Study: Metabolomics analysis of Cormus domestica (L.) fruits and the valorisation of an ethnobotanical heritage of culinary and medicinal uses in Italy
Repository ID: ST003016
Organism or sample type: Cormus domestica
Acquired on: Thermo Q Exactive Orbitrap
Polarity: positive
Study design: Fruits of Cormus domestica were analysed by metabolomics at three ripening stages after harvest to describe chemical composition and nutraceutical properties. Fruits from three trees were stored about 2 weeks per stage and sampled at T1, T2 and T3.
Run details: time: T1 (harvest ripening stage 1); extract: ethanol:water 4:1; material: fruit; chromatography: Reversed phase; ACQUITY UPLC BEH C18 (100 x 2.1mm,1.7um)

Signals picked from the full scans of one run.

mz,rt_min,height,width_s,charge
210.1849,10.48,1.3e6,2,-
438.2194,10.48,1.3e6,2,-
142.1224,10.48,1.1e6,2,-
311.2552,10.48,1.0e7,5,1
319.2225,10.48,2.3e6,3,-
387.2528,10.49,1.2e6,5,-
195.1224,10.50,1.2e6,4,-
270.2790,10.50,1.0e6,2,-
438.3783,10.50,4.8e6,3,1
394.3521,10.50,4.6e6,3,1
614.4830,10.50,2.2e6,5,1
377.3255,10.50,2.0e6,3,-
350.3258,10.50,2.0e6,3,1
151.0962,10.50,1.4e6,3,-
658.5090,10.50,1.3e6,5,1
526.4305,10.51,4.4e6,5,1
619.4381,10.51,3.2e6,5,1
277.2134,10.51,2.8e6,2,-
570.4567,10.51,2.8e6,5,1
663.4642,10.51,2.0e6,5,-
422.3834,10.51,1.0e6,4,-
531.3858,10.51,7.3e6,5,1
575.4118,10.51,5.0e6,5,1
482.4044,10.51,4.6e6,5,1
433.3646,10.51,3.3e6,3,1
580.2914,10.51,1.7e6,2,1
326.2453,10.51,1.2e6,9,-
255.2316,10.51,1.0e6,3,-
586.3086,10.52,4.6e6,2,1
105.1102,10.52,4.6e6,3,-
276.6520,10.52,1.7e6,2,-
284.6763,10.52,1.4e6,2,-
295.6428,10.52,1.2e6,2,2
515.3125,10.52,1.1e6,2,-
707.4903,10.52,1.1e6,5,1
283.6597,10.52,2.0e6,2,-
372.3100,10.53,1.0e6,2,-
246.6231,10.53,2.4e6,3,2
498.2559,10.53,2.1e6,3,1
262.6362,10.53,1.7e6,2,2
337.2710,10.54,9.0e6,2,1
352.2154,10.54,2.6e6,2,1
461.3594,10.54,1.7e6,3,1
439.3566,10.54,1.5e6,2,1
557.5012,10.54,1.1e6,2,-
297.2785,10.54,2.6e6,3,1
306.2190,10.54,2.1e6,2,-
353.2657,10.54,1.8e6,2,-
313.3209,10.54,1.5e6,2,-
325.2346,10.54,1.1e6,2,-
481.3128,10.55,1.6e6,2,-
162.9914,10.55,1.1e6,9,-
337.3072,10.57,3.5e6,2,1
441.2817,10.57,3.1e6,5,1
162.9913,10.57,1.1e6,2,-
353.3409,10.57,2.6e6,2,1
323.2552,10.58,1.9e6,2,1
280.6545,10.58,2.2e6,3,2
443.2978,10.58,1.8e6,2,1
323.1953,10.58,1.7e6,2,1
522.3547,10.59,7.3e6,2,1
544.3366,10.59,5.4e6,2,1
372.3102,10.59,2.4e6,2,1
393.2395,10.59,1.9e6,2,1
317.1784,10.59,1.7e6,2,-
439.2360,10.59,1.3e6,2,1
351.2501,10.60,2.3e6,3,-
480.3078,10.60,1.3e6,2,-
141.9583,10.60,1.2e6,6,-
162.9913,10.60,1.0e6,1,-
121.0170,10.61,2.2e6,97,-
184.9731,10.61,1.4e6,21,-
328.2606,10.62,8.7e6,4,1
306.2787,10.62,3.6e6,2,1
339.2502,10.62,1.1e6,3,-
311.2553,10.63,6.0e6,3,1
282.2212,10.63,1.7e6,3,1
417.2968,10.63,1.4e6,3,1
394.3523,10.63,1.1e6,3,-
681.4537,10.64,2.5e6,2,1
400.3109,10.64,1.6e6,2,-
725.4799,10.64,1.3e6,3,1
505.3492,10.64,4.1e6,2,1
593.4015,10.64,3.8e6,3,1
461.3230,10.64,3.5e6,2,1
637.4277,10.64,2.9e6,2,1
632.4727,10.64,1.2e6,3,1
500.3938,10.64,1.2e6,2,-
244.9007,10.64,1.0e6,11,-
544.4200,10.64,1.0e6,3,1
340.2154,10.65,6.2e6,2,1
549.3753,10.65,4.2e6,2,1
294.2190,10.65,3.4e6,3,1
301.3209,10.65,3.1e6,2,1
171.0987,10.65,1.6e6,42,-
372.2412,10.65,1.2e6,1,-
588.4464,10.65,1.2e6,3,1
346.2323,10.65,1.2e6,2,-
396.2079,10.65,1.2e6,2,-
181.0380,10.65,5.9e6,90,-
405.3333,10.65,5.6e6,3,1
368.4245,10.65,5.1e6,2,1
449.3595,10.65,3.1e6,5,1
281.0480,10.65,1.3e6,25,-
469.3132,10.66,1.6e6,2,1
401.2657,10.66,1.5e6,2,1
295.2628,10.66,1.3e6,2,-
330.2998,10.66,1.1e6,2,-
191.1791,10.67,8.1e6,4,1
501.3307,10.67,3.3e6,4,1
411.3615,10.67,3.2e6,2,1
249.1846,10.67,2.1e6,3,1
149.0230,10.67,2.0e6,6,-
467.2972,10.67,1.9e6,4,-
376.3178,10.67,1.5e6,2,-
569.3180,10.67,1.2e6,4,1
203.1791,10.67,1.2e6,3,-
471.3827,10.67,1.1e6,3,-
541.3185,10.67,1.0e6,5,1
445.3645,10.69,3.3e6,3,1
325.2710,10.69,4.8e6,4,1
313.2731,10.70,3.3e6,2,1
220.9341,10.70,2.7e6,11,-
589.4271,10.70,2.7e6,6,-
496.4198,10.70,2.3e6,4,1
540.4460,10.70,2.2e6,3,1
331.2840,10.70,1.8e6,1,-
348.2867,10.70,1.5e6,2,-
415.2360,10.70,1.5e6,1,-
364.3419,10.70,1.4e6,3,-
584.4721,10.70,1.4e6,5,-
73.0647,10.70,6.6e6,34,1
501.3754,10.70,6.3e6,5,-
545.4011,10.70,3.6e6,5,1
104.1068,10.70,2.3e6,2,-
452.3938,10.70,2.1e6,2,1
408.3680,10.70,2.0e6,3,-
633.4533,10.70,1.6e6,5,-
141.9580,10.70,1.1e6,2,-
121.9870,10.70,1.1e6,43,-
268.2633,10.71,7.2e6,2,1
290.2449,10.71,5.8e6,2,-
440.2354,10.72,4.9e6,2,-
313.3202,10.72,4.4e6,3,1
341.3526,10.72,4.2e6,3,1
121.1009,10.72,1.1e6,2,-
390.1974,10.72,1.0e7,3,1
647.5021,10.72,5.7e6,2,1
301.2522,10.72,5.6e6,2,2
350.2530,10.72,3.9e6,3,1
382.2793,10.72,3.8e6,2,1
325.3213,10.72,2.3e6,2,-
631.5252,10.72,2.0e6,2,1
381.2068,10.72,2.0e6,3,-
226.2161,10.72,1.9e6,2,-
574.5345,10.72,1.3e6,2,2
170.1536,10.72,1.2e6,2,-
135.1165,10.72,1.1e6,2,-
663.4752,10.72,1.0e6,2,-
247.2418,10.73,6.0e6,2,1
441.8880,10.73,6.0e6,2,2
76.0639,10.73,4.6e6,2,-
382.2032,10.73,4.3e6,3,1
70.5685,10.73,3.8e6,2,-
582.5231,10.73,2.9e6,2,2
305.2791,10.73,2.5e6,2,-
671.4683,10.73,2.1e6,2,1
73.2394,10.73,2.0e6,2,-
928.7719,10.73,1.5e6,2,1
314.3046,10.73,1.4e6,2,-
677.4791,10.73,1.3e6,5,-
306.8544,10.73,1.3e6,2,-
184.1693,10.73,1.2e6,2,-
301.6991,10.73,1.2e6,2,-
142.1223,10.73,1.1e6,2,-
76.3148,10.73,1.0e6,2,-
665.4753,10.73,1.0e6,1,-
361.2347,10.73,4.3e6,3,1
434.2183,10.73,3.9e6,3,1
502.2060,10.73,2.2e6,2,-
198.1848,10.73,1.4e6,2,-
341.1566,10.73,1.2e6,7,-
212.2006,10.73,1.2e6,2,-
70.8193,10.73,1.1e6,2,-
458.1848,10.73,1.1e6,3,-
590.4304,10.73,1.0e6,5,-
338.1985,10.73,1.0e6,2,-
392.1941,10.74,5.4e6,3,1
519.3437,10.74,1.8e6,2,-
475.3747,10.74,1.1e6,2,-
356.2793,10.74,3.1e6,3,-
293.2467,10.74,1.1e6,2,-
502.3787,10.75,1.7e6,5,-
356.9085,10.75,1.4e6,6,-
447.3436,10.75,1.0e6,3,1
162.9913,10.75,9.9e5,5,-
357.2993,10.76,3.9e6,2,1
421.2532,10.76,3.0e6,2,1
634.5371,10.76,2.5e6,2,1
660.5528,10.76,1.1e6,2,1
339.2888,10.76,3.8e6,2,1
415.2361,10.76,3.2e6,2,1
331.2839,10.76,3.1e6,2,1
441.2518,10.76,2.0e6,2,-
348.3102,10.76,1.8e6,2,-
447.2688,10.76,1.8e6,2,-
313.2728,10.76,1.5e6,3,-
369.2398,10.76,1.2e6,3,-
573.5320,10.77,1.5e6,2,-
354.2314,10.77,1.0e6,2,-
141.9583,10.77,1.2e6,8,-
347.2554,10.78,1.8e6,6,-
162.9914,10.78,1.0e6,2,-
419.3490,10.78,1.0e6,2,-
343.1606,10.80,5.6e6,2,1
365.1995,10.80,4.5e6,2,1
351.2202,10.80,3.9e6,2,1
393.1981,10.80,3.6e6,2,1
400.3047,10.80,1.1e6,2,-
319.1940,10.80,8.1e6,2,1
249.1846,10.80,5.5e6,2,1
361.2344,10.80,5.0e6,2,1
335.2427,10.80,3.0e6,2,1
335.1661,10.80,2.6e6,2,1
356.2788,10.80,2.3e6,2,1
387.1812,10.80,2.2e6,2,1
347.1560,10.80,2.0e6,2,1
303.2292,10.80,1.8e6,2,-
265.1795,10.80,1.1e6,3,-
334.1694,10.80,1.0e6,2,-
461.1855,10.80,9.9e5,2,-
483.3802,10.81,3.0e6,2,1
384.3103,10.81,1.7e6,2,1
135.0802,10.81,9.9e5,2,-
395.2552,10.82,3.3e6,2,1
308.2944,10.82,6.7e6,2,1
325.2709,10.82,3.7e6,2,1
357.2994,10.82,3.7e6,2,1
441.2517,10.82,3.4e6,2,1
413.3232,10.82,3.3e6,2,1
374.3260,10.82,2.8e6,2,1
447.2687,10.82,2.8e6,2,1
339.2887,10.82,1.5e6,2,1
369.2970,10.83,3.6e6,2,1
337.2708,10.83,1.2e6,3,-
292.2608,10.83,4.6e6,2,-
270.2788,10.83,4.5e6,2,1
509.3596,10.83,1.8e6,2,1
205.0680,10.85,1.0e7,123,-
408.3079,10.85,5.8e6,2,1
228.1955,10.85,3.4e6,2,-
250.1774,10.85,2.8e6,2,-
466.5340,10.85,2.3e6,2,1
524.3705,10.86,2.9e6,2,1
546.3523,10.86,2.5e6,2,1
475.4116,10.86,1.8e6,3,1
281.6624,10.86,1.0e6,2,2
134.9962,10.87,9.3e6,15,-
503.4062,10.87,1.1e6,3,1
507.2689,10.87,1.1e6,4,1
406.3284,10.88,1.6e6,3,1
377.2114,10.89,1.2e6,6,-
296.2945,10.89,8.1e6,2,1
305.2448,10.89,2.2e6,2,1
141.9583,10.89,1.2e6,4,-
323.2553,10.90,2.9e6,2,1
149.0229,10.90,1.4e6,4,-
339.2865,10.91,1.2e6,2,-
408.3078,10.91,2.7e6,2,1
228.1955,10.91,1.7e6,2,-
250.1774,10.92,1.7e6,2,-
406.2522,10.92,1.0e6,2,-
379.3176,10.92,3.9e6,2,1
367.2813,10.92,1.7e6,3,1
149.0229,10.92,1.3e6,4,-
141.9583,10.93,1.3e6,2,-
351.2864,10.93,1.1e6,2,-
306.2763,10.94,4.1e6,2,-
284.2944,10.94,4.0e6,2,-
417.3696,10.94,3.7e6,2,1
349.2709,10.95,2.1e6,2,1
657.4537,10.95,1.3e6,2,1
613.4278,10.96,1.5e6,2,1
408.3466,10.96,1.2e6,4,1
413.3020,10.96,9.3e6,4,1
327.2203,10.96,2.8e6,2,1
341.1997,10.96,1.7e6,2,-
429.2760,10.96,1.4e6,4,1
569.4016,10.96,1.3e6,2,1
373.2257,10.96,1.2e6,2,-
436.3778,10.96,1.1e6,4,1
383.2133,10.96,1.0e6,2,-
625.5870,10.97,1.5e6,2,1
525.3754,10.97,1.2e6,2,1
447.3803,10.98,2.3e6,3,1
491.4065,10.98,1.3e6,5,1
467.2434,11.00,1.7e6,2,1
162.9915,11.00,1.1e6,20,-
487.4116,11.00,1.4e6,2,1
381.2970,11.01,3.0e6,2,1
321.2096,11.01,1.7e6,2,-
141.9582,11.01,1.2e6,3,-
367.2151,11.02,2.5e6,2,-
327.2267,11.02,1.2e6,2,-
389.1967,11.02,1.0e6,2,-
395.2139,11.02,1.0e6,2,-
353.2358,11.02,2.6e6,2,1
508.5807,11.02,2.1e6,3,1
377.2020,11.02,1.0e6,2,-
422.3258,11.03,3.1e6,2,1
819.5162,11.03,1.2e6,2,1
466.3514,11.03,1.0e6,2,-
163.0386,11.03,9.4e6,2,1
181.0492,11.03,8.8e6,2,1
279.1588,11.03,6.0e6,3,1
475.2358,11.03,5.4e6,2,1
121.0282,11.03,2.0e6,2,-
167.0334,11.03,1.7e6,2,-
103.3152,11.03,1.6e6,2,-
722.5683,11.03,1.5e6,2,1
478.3881,11.03,1.5e6,2,1
113.1322,11.03,1.4e6,2,-
491.2846,11.03,1.2e6,2,-
491.2082,11.03,1.2e6,2,-
89.2798,11.03,1.2e6,2,-
89.2815,11.03,1.1e6,1,-
798.5866,11.03,1.0e6,2,-
464.3727,11.04,1.0e7,2,1
499.2023,11.04,2.4e6,2,1
507.2621,11.04,2.3e6,2,1
549.2403,11.04,1.6e6,2,-
410.2576,11.04,1.2e6,1,-
71.0855,11.04,1.2e6,3,-
459.2580,11.04,1.0e6,2,-
439.3565,11.04,6.5e6,2,1
191.1791,11.04,1.5e6,2,-
400.2719,11.04,1.2e6,2,2
461.2842,11.05,7.5e6,2,1
432.3677,11.05,4.9e6,2,1
259.1900,11.05,3.9e6,2,-
521.3594,11.05,3.1e6,2,1
129.0545,11.05,3.1e6,2,-
402.3575,11.05,2.8e6,2,1
147.0647,11.05,2.1e6,2,-
143.0700,11.05,1.9e6,2,-
593.2751,11.05,1.8e6,2,1
479.2338,11.05,1.6e6,2,1
101.0595,11.05,1.5e6,3,-
273.2056,11.05,1.3e6,2,-
175.0962,11.05,1.1e6,2,-
71.0844,11.05,1.0e6,3,-
409.2708,11.05,7.4e6,2,1
455.2673,11.05,6.5e6,2,1
430.3884,11.05,4.9e6,2,1
439.2896,11.05,1.6e6,2,1
825.5688,11.05,1.5e6,2,1
98.3231,11.05,1.4e6,2,-
444.4042,11.05,1.2e6,2,-
529.2715,11.05,1.0e6,2,-
400.3412,11.06,3.2e6,2,1
781.5427,11.06,2.5e6,2,1
732.5611,11.06,1.6e6,2,1
776.5876,11.06,1.3e6,2,1
640.5866,11.06,1.2e6,2,1
693.4904,11.07,4.8e6,2,1
737.5165,11.07,4.0e6,2,1
688.5351,11.08,1.8e6,2,1
644.5090,11.08,1.8e6,2,1
141.9583,11.08,1.2e6,5,-
605.4380,11.09,8.4e6,2,1
649.4642,11.09,6.0e6,2,1
473.3595,11.09,2.9e6,2,1
568.4266,11.09,1.2e6,2,-
561.4120,11.09,7.3e6,2,1
600.4829,11.09,1.9e6,2,1
517.3858,11.10,6.9e6,2,1
556.4569,11.10,1.8e6,2,1
338.3413,11.10,1.5e6,2,1
939.5943,11.10,1.2e6,2,1
360.3234,11.10,1.0e6,2,-
449.2891,11.11,7.4e6,2,1
358.3077,11.11,2.5e6,2,-
407.3127,11.11,1.3e6,2,-
487.2450,11.11,1.2e6,2,-
861.5475,11.11,1.1e6,2,1
338.2838,11.12,1.1e6,2,-
548.6122,11.13,1.0e6,3,1
536.6121,11.13,2.0e6,3,1
149.0229,11.14,2.4e6,2,-
104.1068,11.14,2.2e6,2,-
149.0229,11.16,2.3e6,6,-
668.6177,11.16,1.5e6,2,1
429.3332,11.19,1.8e6,2,1
324.3257,11.20,5.1e6,2,1
346.3076,11.20,3.6e6,2,1
141.9583,11.21,1.2e6,3,-
162.9914,11.21,9.9e5,2,-
350.3413,11.25,1.6e6,2,1
489.4271,11.25,1.1e6,2,-
312.3257,11.25,2.3e6,2,1
